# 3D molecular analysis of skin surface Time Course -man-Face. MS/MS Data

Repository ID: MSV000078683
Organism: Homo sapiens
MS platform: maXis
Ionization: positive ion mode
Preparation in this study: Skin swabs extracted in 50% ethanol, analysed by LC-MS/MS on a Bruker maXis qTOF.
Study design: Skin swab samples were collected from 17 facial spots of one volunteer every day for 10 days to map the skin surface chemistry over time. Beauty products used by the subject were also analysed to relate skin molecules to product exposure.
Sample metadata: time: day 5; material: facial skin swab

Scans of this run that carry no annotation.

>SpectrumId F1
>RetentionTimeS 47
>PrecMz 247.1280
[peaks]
	[187.106 100]
	[135.054 91]
	[183.135 53]
	[189.924 51]
	[212.096 51]
	[141.108 48]
	[227.096 47]
	[229.123 47]
	[245.190 46]
	[211.111 44]
	[229.997 41]
	[202.125 39]
	[201.121 37]
	[245.062 32]
	[245.227 25]
	[241.081 5]

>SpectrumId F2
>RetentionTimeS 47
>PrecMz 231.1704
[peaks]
	[229.151 100]
	[118.085 83]
	[116.069 72]
	[212.992 62]
	[192.978 52]
	[100.089 50]
	[132.101 45]
	[87.072 44]
	[211.985 42]
	[164.074 41]
	[146.044 40]
	[162.967 40]
	[183.111 40]
	[190.130 40]
	[144.962 39]
	[231.171 39]
	[185.128 36]
	[227.799 36]
	[112.967 32]
	[206.973 32]
	[229.110 31]
	[122.037 28]
	[229.204 26]
	[158.958 11]

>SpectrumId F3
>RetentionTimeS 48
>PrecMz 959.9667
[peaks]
	[959.967 100]
	[191.103 34]
	[219.126 34]
	[437.677 29]
	[176.104 27]
	[760.842 26]
	[957.989 26]
	[880.071 23]
	[908.208 21]
	[807.989 18]
	[618.894 16]
	[606.671 5]
	[746.918 5]
	[346.733 4]

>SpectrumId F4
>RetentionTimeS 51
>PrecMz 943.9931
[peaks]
	[943.990 100]
	[690.995 41]
	[250.775 40]
	[690.959 35]
	[822.069 32]
	[188.072 31]
	[325.054 29]
	[636.993 27]
	[815.042 21]
	[720.401 20]
	[742.475 19]
	[379.919 13]
	[684.831 10]
	[486.958 9]

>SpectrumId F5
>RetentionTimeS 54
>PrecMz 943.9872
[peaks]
	[146.054 100]
	[165.052 90]
	[574.194 76]
	[144.081 72]
	[525.730 66]
	[658.919 62]
	[622.752 53]
	[734.756 48]
	[744.993 45]
	[306.854 40]
	[746.058 38]
	[849.879 38]
	[745.243 33]
	[574.242 26]
	[747.897 26]
	[229.761 17]
	[574.910 12]
	[131.150 10]
	[337.741 9]

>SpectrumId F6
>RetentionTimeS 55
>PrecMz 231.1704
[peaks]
	[229.155 100]
	[231.173 71]
	[229.116 40]
	[183.107 31]
	[229.213 31]
	[116.074 26]
	[212.077 26]
	[124.082 24]
	[193.045 24]
	[200.065 24]
	[202.122 24]
	[105.067 23]
	[192.926 23]
	[222.017 23]
	[180.948 22]
	[185.165 22]
	[202.085 22]
	[153.026 21]
	[118.088 20]
	[163.069 20]
	[190.113 20]
	[97.099 20]
	[139.077 19]
	[143.998 19]
	[221.054 19]
	[131.006 18]
	[190.951 18]
	[195.074 18]
	[207.962 18]
	[117.087 17]
	[189.965 16]
	[183.032 16]
	[215.126 15]
	[202.184 14]
	[215.944 14]
	[229.208 13]

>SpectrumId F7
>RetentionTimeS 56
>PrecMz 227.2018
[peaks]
	[116.073 100]
	[97.105 58]
	[140.961 58]
	[209.191 58]
	[191.173 54]
	[167.184 53]
	[132.104 52]
	[97.060 51]
	[111.149 46]
	[192.177 45]
	[112.004 44]
	[135.118 42]
	[208.134 39]
	[79.876 37]
	[225.115 37]
	[210.045 33]
	[211.131 31]
	[137.099 25]
	[211.079 24]
	[145.953 21]
	[204.005 15]
	[180.948 10]

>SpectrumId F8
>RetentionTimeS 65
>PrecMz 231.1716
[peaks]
	[229.155 100]
	[229.122 75]
	[231.170 53]
	[109.104 32]
	[218.275 29]
	[229.217 28]
	[117.082 28]
	[150.951 28]
	[193.125 28]
	[205.013 26]
	[116.070 25]
	[209.103 25]
	[132.107 24]
	[122.092 24]
	[174.076 23]
	[184.116 23]
	[196.023 22]
	[99.117 22]
	[199.100 21]
	[156.120 21]
	[200.045 21]
	[209.077 21]
	[195.157 20]
	[222.079 20]
	[174.131 19]
	[187.944 19]
	[222.124 19]
	[173.147 19]
	[151.984 18]
	[215.181 18]
	[115.871 16]
	[212.246 14]
	[183.776 14]
	[213.041 12]
	[229.246 11]
	[188.156 10]

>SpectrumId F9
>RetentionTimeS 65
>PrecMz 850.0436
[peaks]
	[808.006 100]
	[368.920 53]
	[268.924 43]
	[563.963 43]
	[339.272 39]
	[617.889 39]
	[673.647 39]
	[757.918 39]
	[850.048 39]
	[543.010 38]
	[719.199 38]
	[319.925 33]
	[660.355 33]
	[662.730 28]
	[675.994 28]
	[780.077 25]
	[419.780 17]
	[548.748 17]
	[813.781 16]
	[440.922 8]

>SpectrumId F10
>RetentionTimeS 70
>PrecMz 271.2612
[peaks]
	[229.214 100]
	[177.170 47]
	[255.143 42]
	[219.215 41]
	[254.251 40]
	[254.921 31]
	[201.975 30]
	[233.229 26]
	[251.077 26]
	[135.035 23]
	[182.809 14]
	[254.997 8]
	[211.215 6]

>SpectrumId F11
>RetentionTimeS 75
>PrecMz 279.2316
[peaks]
	[116.072 100]
	[120.078 89]
	[99.997 63]
	[136.080 58]
	[167.107 49]
	[147.043 46]
	[201.125 45]
	[135.116 43]
	[155.080 43]
	[235.106 43]
	[180.098 42]
	[169.046 41]
	[182.949 41]
	[203.023 41]
	[166.089 39]
	[119.046 38]
	[130.088 38]
	[263.095 38]
	[245.227 37]
	[169.153 36]
	[219.952 36]
	[233.037 32]
	[177.098 31]
	[213.102 30]
	[228.144 30]
	[109.075 28]
	[225.157 28]
	[243.029 28]
	[222.094 26]
	[246.079 25]
	[265.768 24]
	[259.084 18]

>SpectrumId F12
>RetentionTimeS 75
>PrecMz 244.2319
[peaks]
	[123.080 100]
	[202.038 94]
	[217.166 90]
	[135.121 88]
	[200.891 88]
	[241.106 88]
	[183.175 85]
	[215.205 85]
	[148.067 83]
	[227.099 77]
	[201.125 73]
	[201.173 67]
	[154.146 63]
	[159.968 58]

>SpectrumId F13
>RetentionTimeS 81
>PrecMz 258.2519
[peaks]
	[159.148 100]
	[132.099 98]
	[143.015 89]
	[164.151 82]
	[211.099 82]
	[256.270 77]
	[131.890 72]
	[197.061 67]
	[189.102 62]
	[244.119 59]
	[215.196 57]
	[160.139 56]
	[200.203 56]
	[229.212 56]
	[231.218 52]
	[214.036 44]

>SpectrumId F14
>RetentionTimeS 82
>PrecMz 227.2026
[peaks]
	[116.077 100]
	[137.103 77]
	[192.186 70]
	[222.064 70]
	[163.942 68]
	[169.052 64]
	[133.026 62]
	[186.952 58]
	[115.954 56]
	[184.108 56]
	[214.094 55]
	[183.115 53]
	[212.106 50]
	[213.093 50]
	[225.121 50]
	[209.195 45]
	[171.882 44]
	[118.088 41]

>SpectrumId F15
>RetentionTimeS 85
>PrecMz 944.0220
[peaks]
	[306.858 100]
	[413.252 86]
	[772.016 84]
	[597.957 80]
	[425.106 78]
	[800.533 75]
	[723.964 71]
	[778.627 71]
	[774.534 69]
	[448.780 61]
	[548.203 55]
	[892.329 53]
	[604.942 49]
	[783.672 47]
	[713.324 45]
	[460.018 43]
	[665.834 43]
	[934.352 43]
	[261.052 41]
	[122.927 10]

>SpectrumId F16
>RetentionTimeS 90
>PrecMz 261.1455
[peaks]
	[132.100 100]
	[261.142 95]
	[244.108 30]
	[203.039 28]
	[198.109 27]
	[143.998 25]
	[114.053 23]
	[208.930 23]
	[220.094 22]
	[221.158 20]
	[243.233 20]
	[99.048 20]
	[188.075 20]
	[153.066 19]
	[243.146 18]
	[174.034 18]
	[121.085 16]
	[117.865 16]
	[90.112 15]
	[181.045 15]
	[131.050 14]
	[213.125 12]
	[204.037 12]
	[216.111 9]
	[94.897 7]
	[126.061 6]
	[138.873 2]
	[185.806 2]

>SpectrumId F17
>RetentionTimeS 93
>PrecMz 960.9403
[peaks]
	[737.457 100]
	[812.964 79]
	[865.477 79]
	[227.072 67]
	[727.578 60]
	[957.996 50]
	[865.782 46]
	[606.024 27]
	[947.031 23]
	[866.116 19]
	[152.198 10]
	[902.749 10]

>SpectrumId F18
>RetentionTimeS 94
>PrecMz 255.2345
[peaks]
	[219.214 100]
	[237.216 90]
	[195.183 64]
	[215.205 62]
	[220.221 57]
	[149.132 56]
	[139.110 54]
	[181.160 54]
	[147.122 53]
	[196.188 52]
	[153.167 51]
	[211.938 49]
	[216.026 46]
	[209.186 43]
	[90.121 42]
	[179.178 42]
	[217.207 42]
	[239.073 42]
	[131.917 40]
	[135.116 39]
	[229.212 37]
	[247.223 37]
	[252.230 37]
	[115.073 35]
	[233.207 33]
	[167.143 29]
	[186.158 26]

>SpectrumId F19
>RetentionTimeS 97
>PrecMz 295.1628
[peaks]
	[257.247 100]
	[120.082 92]
	[232.105 43]
	[186.093 41]
	[257.022 41]
	[165.101 40]
	[277.112 40]
	[266.089 39]
	[149.843 38]
	[246.963 38]
	[122.130 36]
	[157.116 34]
	[258.969 34]
	[195.965 34]
	[231.114 34]
	[249.154 34]
	[166.087 33]
	[253.147 31]
	[181.061 30]
	[180.098 29]
	[201.068 29]
	[219.176 28]
	[177.127 25]
	[246.747 25]
	[232.130 24]
	[124.115 24]
	[257.766 15]
	[258.009 8]

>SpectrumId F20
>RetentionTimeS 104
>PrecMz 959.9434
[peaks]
	[490.033 100]
	[781.017 75]
	[462.990 71]
	[498.866 71]
	[849.073 69]
	[831.529 65]
	[380.839 64]
	[646.633 64]
	[657.137 58]
	[701.899 58]
	[340.149 56]
	[922.019 56]
	[453.977 53]
	[307.098 51]
	[667.155 44]
	[881.015 44]
	[647.940 27]
	[591.932 22]
	[455.033 18]
	[493.086 18]
	[752.465 15]
	[594.288 9]
	[693.431 9]

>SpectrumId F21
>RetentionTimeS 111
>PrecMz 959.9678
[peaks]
	[959.964 100]
	[724.971 59]
	[260.865 50]
	[589.968 47]
	[806.197 43]
	[700.656 41]
	[656.127 34]
	[837.733 34]
	[957.995 34]
	[570.780 33]
	[702.184 31]
	[252.009 28]
	[701.220 28]
	[873.447 28]
	[957.478 27]
	[797.815 26]
	[809.093 26]
	[958.112 26]
	[598.298 24]
	[947.907 24]
	[828.845 21]
	[584.090 21]
	[703.419 18]
	[899.955 18]
	[955.434 18]
	[663.822 17]
	[911.708 16]
	[957.921 14]
	[777.240 13]
	[478.553 6]
	[498.706 6]
	[395.903 5]

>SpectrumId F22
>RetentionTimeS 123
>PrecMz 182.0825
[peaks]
	[141.958 100]
	[97.970 45]
	[113.966 39]
	[142.022 38]
	[114.952 28]

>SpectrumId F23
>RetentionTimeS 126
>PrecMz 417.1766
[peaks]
	[312.127 100]
	[219.135 84]
	[346.818 77]
	[377.943 76]
	[255.143 70]
	[377.162 66]
	[132.082 62]
	[228.794 61]
	[243.146 61]
	[399.181 59]
	[358.693 58]
	[412.197 54]
	[415.225 50]
	[330.162 45]
	[312.257 24]

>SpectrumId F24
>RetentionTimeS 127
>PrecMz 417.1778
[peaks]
	[417.179 100]
	[389.208 50]
	[161.095 48]
	[337.208 48]
	[365.195 43]
	[414.208 42]
	[361.204 40]
	[181.013 38]
	[400.176 37]
	[354.098 37]
	[210.120 35]
	[258.130 35]
	[290.168 34]
	[246.150 33]
	[273.108 32]
	[408.150 30]
	[108.040 29]
	[312.183 29]
	[377.301 29]
	[215.161 28]
	[415.164 28]
	[241.139 28]
	[244.094 28]
	[354.154 27]
	[374.164 22]
	[358.200 21]
	[288.113 19]
	[328.190 9]
	[261.084 5]

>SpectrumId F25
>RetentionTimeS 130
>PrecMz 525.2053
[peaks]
	[525.212 100]
	[522.275 85]
	[501.497 57]
	[522.441 55]
	[520.591 54]
	[334.680 52]
	[194.908 51]
	[110.071 50]
	[295.122 50]
	[244.994 49]
	[315.176 49]
	[197.033 47]
	[340.157 45]
	[205.932 44]
	[489.496 43]
	[242.136 41]
	[514.226 41]
	[127.088 40]
	[326.272 40]
	[213.122 39]
	[352.714 39]
	[519.479 39]
	[141.835 37]
	[151.985 37]
	[198.094 35]
	[523.258 35]
	[256.104 34]
	[266.109 32]
	[438.056 32]
	[192.120 32]
	[411.943 32]

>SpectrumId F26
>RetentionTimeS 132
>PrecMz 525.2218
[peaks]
	[514.740 100]
	[280.169 98]
	[385.127 95]
	[160.094 93]
	[522.846 93]
	[379.120 91]
	[168.060 89]
	[298.142 84]
	[476.187 84]
	[441.164 79]
	[409.700 75]
	[497.729 75]
	[520.296 75]
	[343.110 73]
	[395.124 73]
	[148.055 70]
	[522.249 70]
	[329.154 68]
	[351.064 66]
	[484.269 66]
	[383.445 62]
	[381.153 61]
	[522.786 61]

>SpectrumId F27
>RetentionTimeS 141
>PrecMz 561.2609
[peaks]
	[561.258 100]
	[552.766 76]
	[539.344 74]
	[466.419 69]
	[408.686 66]
	[121.083 61]
	[517.196 56]
	[462.563 54]
	[485.743 54]
	[509.754 53]
	[559.492 53]
	[502.287 50]
	[507.264 50]
	[373.026 50]
	[268.119 49]
	[486.234 48]
	[537.026 47]
	[428.165 46]
	[262.140 45]
	[299.894 45]
	[186.074 44]
	[502.166 44]
	[379.167 43]
	[380.160 43]
	[558.239 43]
	[178.093 42]
	[157.061 41]
	[330.202 40]
	[530.557 39]
	[265.155 37]
	[431.189 37]
	[557.493 37]
	[213.163 35]
	[500.415 35]
	[246.148 34]

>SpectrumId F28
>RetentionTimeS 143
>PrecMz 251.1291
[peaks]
	[191.114 100]
	[104.056 93]
	[173.056 93]
	[175.112 84]
	[228.162 83]
	[133.104 74]
	[159.091 72]
	[205.923 72]
	[213.006 72]
	[120.078 69]
	[218.196 69]
	[132.077 67]
	[249.117 67]
	[121.083 62]
	[183.062 60]
	[160.089 59]
	[235.096 59]
	[126.047 57]
	[190.935 57]
	[216.937 57]
	[103.053 53]
	[199.137 53]
	[132.052 50]
	[105.107 48]
	[208.097 41]

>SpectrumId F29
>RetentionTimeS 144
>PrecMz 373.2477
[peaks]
	[317.183 100]
	[260.094 89]
	[254.089 83]
	[170.120 78]
	[256.142 78]
	[367.683 73]
	[345.881 72]
	[373.245 72]
	[244.035 70]
	[255.149 59]
	[259.129 59]
	[325.183 59]
	[353.193 59]
	[267.178 58]
	[328.216 58]
	[327.171 56]
	[237.111 55]
	[173.118 53]
	[130.088 52]
	[313.112 50]
	[351.179 50]
	[356.909 50]
	[358.219 50]
	[215.132 47]

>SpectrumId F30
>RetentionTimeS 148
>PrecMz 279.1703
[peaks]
	[279.174 100]
	[120.080 95]
	[156.082 92]
	[103.055 79]
	[252.078 66]
	[221.084 56]
	[201.110 54]
	[248.109 54]
	[113.883 53]
	[178.092 52]
	[186.079 52]
	[257.063 49]
	[207.107 48]
	[219.055 48]
	[186.131 47]
	[197.125 46]
	[121.080 45]
	[143.075 45]
	[156.062 44]
	[161.153 44]
	[277.202 44]
	[239.905 42]
	[160.094 41]
	[227.111 38]
	[268.076 37]
	[219.161 33]
	[107.051 29]
	[217.095 29]
	[150.096 22]
	[148.077 20]
	[223.133 7]

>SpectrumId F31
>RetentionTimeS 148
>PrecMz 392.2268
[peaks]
	[390.177 100]
	[311.196 52]
	[113.111 46]
	[390.234 46]
	[389.985 45]
	[305.037 44]
	[156.999 40]
	[202.131 40]
	[219.147 40]
	[338.828 40]
	[368.163 39]
	[293.114 38]
	[390.272 36]
	[131.113 35]
	[242.855 35]
	[114.048 34]
	[115.082 34]
	[231.118 33]
	[389.179 33]
	[295.169 32]
	[347.148 32]
	[162.089 31]
	[187.145 31]
	[364.191 31]
	[385.260 31]
	[157.128 31]
	[206.109 31]
	[199.044 30]
	[243.138 30]
	[166.944 29]
	[261.148 29]
	[383.932 29]

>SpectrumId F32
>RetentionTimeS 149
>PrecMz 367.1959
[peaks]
	[137.064 100]
	[185.127 100]
	[367.200 99]
	[269.829 72]
	[209.094 68]
	[365.225 64]
	[111.077 62]
	[356.822 58]
	[116.074 56]
	[327.851 56]
	[343.862 56]
	[129.109 53]
	[276.146 53]
	[132.080 50]
	[168.003 49]
	[110.067 48]
	[351.116 48]
	[328.703 47]
	[219.135 45]
	[334.785 45]
	[233.101 44]
	[159.095 43]
	[283.122 43]
	[365.175 41]

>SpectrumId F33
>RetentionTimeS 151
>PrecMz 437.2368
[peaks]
	[435.290 100]
	[424.979 84]
	[291.118 76]
	[243.134 74]
	[185.095 71]
	[349.153 70]
	[424.487 70]
	[418.827 68]
	[428.214 68]
	[435.215 66]
	[402.265 64]
	[224.068 63]
	[262.098 62]
	[358.189 62]
	[293.098 57]
	[272.156 55]
	[228.165 54]
	[434.203 54]
	[120.078 53]
	[229.098 53]
	[241.140 53]
	[252.066 53]
	[327.682 53]
	[222.124 51]
	[266.154 51]
	[290.141 51]
	[434.867 51]
	[263.156 49]

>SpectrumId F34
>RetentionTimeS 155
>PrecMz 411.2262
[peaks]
	[268.145 100]
	[317.218 93]
	[402.868 90]
	[233.183 84]
	[409.232 83]
	[209.080 80]
	[370.190 80]
	[273.003 79]
	[278.164 77]
	[116.038 76]
	[195.027 76]
	[199.067 76]
	[250.132 76]
	[407.266 76]
	[211.105 71]
	[185.092 69]
	[293.121 69]
	[373.014 69]
	[199.092 67]
	[223.113 67]
	[277.125 67]
	[409.180 67]
	[164.046 66]
	[403.219 66]
	[264.119 64]
	[131.059 63]
	[136.073 61]
	[229.173 61]
	[271.171 61]
	[352.209 61]
	[296.192 60]
	[349.410 60]
	[227.033 59]
	[295.121 57]
	[237.132 56]

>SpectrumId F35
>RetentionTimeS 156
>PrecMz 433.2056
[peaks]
	[433.204 100]
	[431.248 8]
	[415.251 7]
	[372.806 6]
	[136.076 6]
	[364.100 6]
	[431.110 6]
	[377.123 6]
	[398.331 5]
	[286.147 5]
	[350.177 5]
	[296.179 5]
	[351.172 5]
	[227.175 5]
	[367.694 5]
	[415.189 5]
	[430.176 5]
	[171.872 5]
	[416.248 5]
	[431.689 5]
	[152.088 5]
	[275.112 5]
	[277.932 5]
	[285.723 5]
	[342.200 5]
	[346.136 4]

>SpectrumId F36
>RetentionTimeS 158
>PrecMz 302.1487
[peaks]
	[285.127 100]
	[159.094 79]
	[117.056 57]
	[171.111 46]
	[90.114 41]
	[192.834 38]
	[274.093 38]
	[129.030 37]
	[170.057 34]
	[227.126 34]
	[171.087 33]
	[130.065 32]
	[147.105 31]
	[243.115 31]
	[287.111 30]
	[302.151 30]
	[135.093 30]
	[136.073 30]
	[265.155 29]
	[204.119 28]
	[236.100 27]
	[170.853 26]
	[221.019 26]
	[213.157 26]
	[263.075 26]
	[132.107 25]
	[131.086 24]
	[143.120 24]
	[243.932 24]
	[300.110 23]
	[110.077 23]
	[116.072 23]
	[197.117 23]
	[257.130 23]
	[124.986 22]
	[215.120 22]

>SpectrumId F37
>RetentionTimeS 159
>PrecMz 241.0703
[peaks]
	[241.072 100]
	[109.104 62]
	[181.052 53]
	[201.185 36]
	[171.139 34]
	[204.111 34]
	[223.205 32]
	[134.093 29]
	[193.114 29]
	[91.048 27]
	[144.995 27]
	[206.200 27]
	[132.098 27]
	[163.117 27]
	[201.978 24]
	[239.132 23]
	[206.907 21]
	[239.082 21]
	[183.102 20]
	[111.056 19]
	[224.217 8]
	[197.120 8]

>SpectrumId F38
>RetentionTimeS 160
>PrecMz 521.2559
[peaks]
	[521.254 100]
	[518.283 64]
	[518.948 53]
	[518.609 50]
	[519.292 44]
	[475.263 33]
	[464.083 33]
	[487.810 32]
	[492.185 31]
	[481.242 30]
	[425.984 30]
	[480.470 30]
	[487.050 30]
	[433.195 29]
	[476.278 27]
	[267.155 27]
	[431.052 27]
	[447.238 27]
	[507.227 25]
	[265.109 25]
	[144.069 24]
	[494.931 24]
	[165.101 23]
	[244.095 23]
	[512.277 23]
	[250.056 23]
	[490.976 22]
	[519.197 22]
	[158.085 21]
	[120.084 21]
	[397.231 21]

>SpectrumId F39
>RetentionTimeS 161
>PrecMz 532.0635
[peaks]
	[532.057 100]
	[528.613 30]
	[501.251 25]
	[425.184 23]
	[129.097 22]
	[361.087 22]
	[523.041 21]
	[266.034 21]
	[482.912 21]
	[497.306 21]
	[501.594 21]
	[327.160 20]
	[529.313 20]
	[527.762 20]
	[196.040 19]
	[335.102 19]
	[120.078 18]
	[226.173 18]
	[243.146 18]
	[526.396 18]
	[175.080 17]
	[294.140 17]
	[306.028 17]
	[195.088 17]
	[478.239 17]
	[530.298 17]

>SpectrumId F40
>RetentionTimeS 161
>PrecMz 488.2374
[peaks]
	[485.873 100]
	[483.586 60]
	[442.034 57]
	[464.524 55]
	[465.451 55]
	[473.771 53]
	[423.507 52]
	[472.546 52]
	[448.733 51]
	[439.497 49]
	[183.140 47]
	[245.133 46]
	[228.126 46]
	[244.094 46]
	[402.492 46]
	[464.704 46]
	[407.736 45]
	[330.151 44]
	[443.772 44]
	[469.479 42]
	[143.118 41]
	[247.129 40]
	[345.129 40]
	[435.156 40]
	[242.151 39]
	[316.693 39]
	[406.679 39]
